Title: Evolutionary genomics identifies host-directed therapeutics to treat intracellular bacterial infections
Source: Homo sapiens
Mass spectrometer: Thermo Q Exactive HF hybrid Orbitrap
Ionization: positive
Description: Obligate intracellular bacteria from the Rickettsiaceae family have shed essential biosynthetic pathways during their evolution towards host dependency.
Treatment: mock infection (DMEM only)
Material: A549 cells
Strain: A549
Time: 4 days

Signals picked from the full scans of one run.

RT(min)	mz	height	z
3.34	770.570	1.1e6	1
3.34	740.520	7.5e5	1
3.35	538.424	4.4e6	1
3.35	770.531	1.0e6	1
3.36	748.549	4.5e6	1
3.38	628.195	1.1e6	-
3.38	629.196	7.6e5	1
3.39	516.343	2.8e6	1
3.39	356.352	2.3e6	1
3.39	538.325	1.6e6	1
3.41	367.336	1.4e6	1
3.47	782.569	9.2e5	1
3.48	659.482	8.1e5	2
3.50	732.554	2.7e6	1
3.50	637.468	1.3e6	2
3.51	734.569	9.4e6	1
3.51	784.584	2.1e6	1
3.51	615.455	1.5e6	2
3.51	756.551	1.0e6	1
3.52	422.326	5.4e6	1
3.52	450.357	4.1e6	1
3.52	409.451	3.9e6	1
3.52	454.293	3.8e6	1
3.52	441.355	3.0e6	1
3.52	429.240	8.0e6	1
3.52	279.159	2.7e6	1
3.52	593.442	2.1e6	2
3.52	435.321	1.9e6	-
3.52	449.337	1.8e6	1
3.52	798.589	1.7e6	1
3.52	261.148	1.1e6	-
3.53	746.533	8.4e5	-
3.53	722.533	8.1e5	-
3.54	571.429	1.5e6	2
3.55	549.416	1.4e6	2
3.55	371.316	9.4e5	1
3.55	740.522	8.3e5	1
3.57	527.403	8.7e5	2
3.61	748.549	3.0e6	-
3.62	632.465	1.5e6	1
